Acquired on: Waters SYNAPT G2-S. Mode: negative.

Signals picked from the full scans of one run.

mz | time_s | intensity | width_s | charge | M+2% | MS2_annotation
443.191 | 397 | 1.3e4 | 17 | - | - |
429.175 | 397 | 1.3e4 | 17 | - | - |
271.154 | 397 | 1.2e4 | 17 | 1 | - |
413.180 | 397 | 1.1e4 | 25 | 1 | - |
643.367 | 397 | 9.6e3 | 21 | - | - |
369.173 | 397 | 7.3e3 | 20 | - | - |
391.195 | 397 | 6.8e3 | 33 | 1 | - |
479.189 | 397 | 5.8e3 | 20 | - | - |
537.231 | 397 | 4.1e3 | 29 | 1 | - |
622.320 | 402 | 1.5e5 | 29 | - | - |
319.138 | 402 | 2.5e4 | 16 | - | - |
581.294 | 402 | 2.2e4 | 24 | - | - |
300.126 | 402 | 1.2e4 | 16 | - | - |
467.190 | 402 | 7.8e3 | 12 | - | - |
487.252 | 402 | 6.0e3 | 37 | 1 | - |
507.221 | 402 | 4.7e3 | 25 | - | - |
215.128 | 402 | 3.9e3 | 16 | - | - |
483.184 | 402 | 3.5e3 | 24 | - | - |
419.190 | 402 | 3.1e3 | 20 | - | - |
567.278 | 402 | 2.8e3 | 16 | 1 | - |
360.147 | 405 | 1.7e5 | 12 | 1 | - |
526.246 | 405 | 1.1e5 | 16 | 1 | - |
461.220 | 405 | 2.1e4 | 25 | - | - |
427.195 | 405 | 2.0e4 | 20 | 1 | - |
415.195 | 405 | 1.4e4 | 37 | 1 | - |
227.128 | 405 | 1.4e4 | 17 | - | - |
532.310 | 405 | 1.1e4 | 20 | - | - |
441.174 | 405 | 8.9e3 | 24 | - | - |
505.264 | 405 | 8.6e3 | 25 | - | - |
527.283 | 405 | 8.0e3 | 17 | - | - |
193.035 | 405 | 7.8e3 | 51 | - | - |
383.170 | 405 | 7.7e3 | 12 | - | - |
471.257 | 405 | 6.2e3 | 17 | - | - |
415.231 | 405 | 5.1e3 | 25 | - | - |
549.229 | 405 | 4.5e3 | 12 | - | - |
463.219 | 405 | 4.0e3 | 20 | - | - |
405.211 | 405 | 4.0e3 | 20 | - | - |
623.338 | 405 | 3.9e3 | 24 | - | - |
249.111 | 405 | 3.9e3 | 29 | - | - |
481.205 | 409 | 7.6e4 | 16 | - | - |
435.221 | 409 | 4.7e4 | 16 | 1 | - |
467.263 | 409 | 1.5e4 | 12 | - | - |
503.189 | 409 | 1.1e4 | 32 | - | - |
457.204 | 409 | 1.0e4 | 16 | 1 | - |
459.221 | 409 | 5.8e3 | 46 | - | - |
367.138 | 409 | 5.6e3 | 20 | - | - |
349.200 | 409 | 5.4e3 | 20 | 1 | - |
375.147 | 409 | 4.3e3 | 20 | - | - |
469.242 | 409 | 3.7e3 | 29 | - | - |
355.247 | 409 | 3.0e3 | 17 | - | - |
462.284 | 409 | 2.9e3 | 24 | - | - |
441.138 | 409 | 2.8e3 | 17 | - | - |
446.289 | 414 | 1.1e5 | 17 | - | - |
567.315 | 414 | 1.0e5 | 13 | 1 | - |
331.175 | 414 | 8.9e4 | 17 | - | - |
280.621 | 414 | 1.9e4 | 41 | 2 | - |
565.299 | 414 | 1.9e4 | 29 | - | - |
477.231 | 414 | 1.4e4 | 17 | - | - |
514.275 | 414 | 1.0e4 | 24 | - | - |
302.142 | 414 | 8.5e3 | 17 | - | - |
495.221 | 414 | 6.8e3 | 20 | 1 | - |
251.128 | 414 | 6.0e3 | 34 | - | - |
499.290 | 414 | 5.8e3 | 17 | - | - |
493.241 | 414 | 4.4e3 | 17 | - | - |
239.128 | 414 | 4.3e3 | 17 | - | - |
511.217 | 414 | 4.2e3 | 17 | - | - |
407.278 | 414 | 3.7e3 | 46 | - | - |
535.179 | 414 | 3.2e3 | 16 | - | - |
485.274 | 414 | 2.9e3 | 17 | - | - |
497.199 | 414 | 2.9e3 | 34 | - | - |
461.237 | 417 | 4.1e4 | 17 | 1 | 18 |
583.273 | 417 | 3.7e4 | 13 | - | - |
583.310 | 417 | 3.3e4 | 25 | 1 | - |
511.289 | 417 | 2.1e4 | 12 | 1 | - |
627.372 | 417 | 1.7e4 | 17 | 1 | - |
345.154 | 417 | 1.7e4 | 29 | - | - |
429.175 | 417 | 1.3e4 | 25 | - | - |
391.196 | 417 | 1.0e4 | 25 | - | - |
287.611 | 417 | 1.0e4 | 22 | 2 | - |
624.338 | 417 | 1.0e4 | 20 | - | - |
491.227 | 417 | 8.5e3 | 20 | - | - |
483.219 | 417 | 7.2e3 | 20 | - | - |
431.226 | 417 | 5.1e3 | 25 | - | - |
497.273 | 417 | 3.4e3 | 17 | 1 | - |
469.225 | 422 | 7.3e4 | 17 | 1 | 9 |
528.262 | 422 | 6.2e4 | 22 | 1 | - | C26H42NO8S-
229.144 | 422 | 2.5e4 | 17 | - | - |
367.158 | 422 | 6.1e3 | 12 | - | - |
279.123 | 422 | 5.0e3 | 17 | - | - |
495.258 | 422 | 4.3e3 | 29 | 1 | - |
551.246 | 422 | 3.3e3 | 22 | - | - |
238.077 | 422 | 3.1e3 | 29 | 2 | - |
465.248 | 426 | 1.3e6 | 12 | 1 | - |
457.221 | 426 | 3.6e5 | 13 | 1 | - | C26H33O7-
417.211 | 426 | 9.7e4 | 17 | 1 | - |
533.234 | 426 | 5.2e4 | 20 | - | - |
525.209 | 426 | 2.3e4 | 17 | - | - |
413.217 | 426 | 1.9e4 | 29 | 1 | 27 |
369.154 | 426 | 9.2e3 | 17 | - | - |
439.194 | 426 | 8.0e3 | 25 | 1 | - |
625.356 | 426 | 6.0e3 | 17 | - | - |
241.144 | 426 | 5.5e3 | 20 | - | - |
535.246 | 426 | 3.6e3 | 17 | - | - |
455.226 | 426 | 3.5e3 | 32 | - | - |
245.066 | 426 | 2.8e3 | 29 | 2 | - |
378.100 | 431 | 7.5e4 | 16 | - | - |
565.299 | 431 | 4.2e4 | 16 | 1 | - |
301.165 | 431 | 2.6e4 | 12 | - | - | C15H25O6-
323.147 | 431 | 6.5e3 | 16 | - | - |
253.144 | 431 | 6.2e3 | 16 | - | - |
509.273 | 431 | 5.7e3 | 12 | - | - |
489.231 | 431 | 4.7e3 | 12 | - | - |
353.232 | 431 | 4.2e3 | 29 | 1 | - |
405.263 | 431 | 3.9e3 | 24 | - | - |
448.306 | 434 | 5.6e5 | 25 | 1 | - |
369.173 | 434 | 4.4e5 | 17 | 1 | 5 |
471.241 | 434 | 2.1e5 | 17 | 1 | 7 |
517.297 | 434 | 1.2e4 | 17 | - | - |
607.346 | 434 | 7.2e3 | 17 | - | - |
446.290 | 438 | 7.1e5 | 12 | 1 | - |
489.268 | 438 | 5.3e4 | 15 | 1 | - |
510.251 | 438 | 2.5e4 | 15 | - | - |
419.227 | 438 | 2.4e4 | 15 | 1 | 19 |
515.281 | 438 | 1.6e4 | 15 | 1 | - |
511.253 | 438 | 1.6e4 | 15 | - | - |
224.061 | 438 | 1.1e4 | 29 | 2 | - |
608.346 | 438 | 6.6e3 | 20 | - | - |
553.296 | 438 | 4.7e3 | 12 | - | - |
441.211 | 438 | 4.3e3 | 45 | 1 | - |
243.160 | 438 | 3.7e3 | 15 | - | - |
333.191 | 438 | 3.6e3 | 15 | - | - |
162.023 | 438 | 3.5e3 | 74 | - | - |
443.227 | 438 | 3.3e3 | 49 | 1 | - |
445.206 | 438 | 3.0e3 | 15 | - | - |
563.282 | 438 | 3.0e3 | 20 | - | - |
586.207 | 438 | 2.8e3 | 32 | - | - |
431.227 | 442 | 9.6e3 | 17 | 1 | - |
315.181 | 442 | 5.3e3 | 17 | - | - |
255.160 | 442 | 4.2e3 | 20 | 1 | - |
359.170 | 442 | 2.8e3 | 17 | - | - |
567.316 | 446 | 6.6e4 | 17 | 1 | 7 |
493.279 | 446 | 1.9e4 | 24 | - | - |
347.170 | 446 | 4.6e3 | 34 | - | - |
471.258 | 446 | 4.0e3 | 12 | 1 | - |
611.378 | 446 | 2.7e3 | 17 | 1 | - |
512.267 | 451 | 1.8e5 | 13 | 1 | - |
534.249 | 451 | 2.4e4 | 17 | 1 | - |
395.206 | 451 | 2.3e4 | 20 | 1 | - |
411.202 | 451 | 1.9e4 | 17 | 1 | - |
453.211 | 451 | 9.7e3 | 24 | - | - |
255.630 | 451 | 5.8e3 | 13 | - | - |
463.194 | 451 | 2.9e3 | 20 | - | - |
227.129 | 454 | 3.1e4 | 13 | - | - |
591.352 | 454 | 2.7e3 | 12 | - | - |
491.285 | 454 | 2.7e3 | 24 | - | - |
397.222 | 459 | 1.6e4 | 15 | 1 | - |
445.243 | 459 | 5.2e3 | 49 | - | - |
447.134 | 459 | 4.2e3 | 28 | - | - |
397.185 | 459 | 2.7e3 | 12 | - | - |
393.191 | 459 | 2.7e3 | 32 | 1 | - |
325.183 | 462 | 2.4e4 | 36 | 1 | 7 | C18H29O3S-
223.133 | 462 | 1.9e4 | 28 | - | - |
399.201 | 466 | 9.4e3 | 15 | - | - |
293.179 | 466 | 7.2e3 | 25 | 1 | - |
288.619 | 471 | 6.7e3 | 40 | 2 | - |
397.222 | 474 | 2.1e4 | 16 | - | - |
411.201 | 479 | 4.9e3 | 16 | - | - |
479.228 | 482 | 2.7e3 | 23 | - | - |
461.237 | 487 | 4.8e3 | 12 | - | - |
447.236 | 487 | 3.0e3 | 12 | - | - |
449.253 | 502 | 1.8e5 | 16 | - | - |
233.153 | 515 | 5.5e3 | 15 | - | - |
462.266 | 535 | 2.8e3 | 20 | 1 | - |
299.258 | 547 | 4.8e3 | 16 | 1 | - |
339.199 | 550 | 1.8e4 | 43 | 1 | 6 |
265.147 | 550 | 2.9e3 | 92 | - | - |
311.200 | 558 | 2.9e3 | 23 | - | - |
116.928 | 575 | 1.9e4 | 172 | - | - |
271.228 | 575 | 2.5e3 | 20 | - | - |
341.142 | 591 | 5.4e3 | 12 | - | - |
100.934 | 600 | 6.8e3 | 173 | - | - |
144.923 | 600 | 3.6e3 | 116 | - | - |
355.158 | 606 | 8.0e4 | 12 | 1 | - |
265.147 | 615 | 1.9e4 | 31 | 1 | 5 |
297.152 | 619 | 4.6e3 | 53 | 1 | 8 |
409.309 | 643 | 7.5e3 | 16 | - | - |
383.188 | 643 | 5.6e3 | 12 | 1 | - |
311.168 | 767 | 1.5e4 | 61 | 1 | 6 | C17H27O3S-
134.895 | 791 | 3.4e3 | 125 | - | - |
416.882 | 796 | 3.3e3 | 63 | 1 | - |
568.830 | 796 | 2.8e3 | 63 | 1 | 28 |
248.960 | 799 | 4.1e4 | 20 | - | - |
112.986 | 799 | 3.5e4 | 25 | - | - |
316.947 | 799 | 3.0e4 | 25 | - | - |
180.973 | 799 | 1.3e4 | 25 | - | - |
332.921 | 799 | 8.8e3 | 20 | - | - |
552.856 | 799 | 6.1e3 | 15 | 1 | 20 |
484.870 | 799 | 5.7e3 | 15 | 1 | 15 |
264.934 | 799 | 5.2e3 | 60 | - | - |
840.778 | 799 | 4.7e3 | 15 | - | - |
704.805 | 799 | 4.6e3 | 15 | 1 | 29 |
788.765 | 799 | 4.2e3 | 15 | 1 | 30 |
636.817 | 799 | 3.9e3 | 15 | 1 | 31 |
720.778 | 799 | 2.9e3 | 15 | 1 | 31 |
306.918 | 803 | 3.2e3 | 17 | - | - |
187.942 | 807 | 3.1e3 | 13 | - | - |
320.886 | 807 | 2.9e3 | 20 | - | - |
116.928 | 811 | 2.2e4 | 12 | 1 | - |
174.956 | 811 | 2.1e4 | 32 | - | - |
280.621 | 816 | 5.2e3 | 20 | 2 | - |
145.931 | 827 | 1.5e4 | 36 | 1 | 2 |
235.926 | 827 | 7.0e3 | 39 | 1 | - |
101.941 | 827 | 5.8e3 | 36 | 1 | - |
352.853 | 827 | 5.6e3 | 31 | 1 | - |
195.913 | 827 | 4.3e3 | 48 | 1 | - |
151.923 | 827 | 3.6e3 | 48 | - | - |
420.840 | 827 | 3.2e3 | 31 | 1 | 7 |
356.829 | 827 | 2.8e3 | 36 | 1 | - |
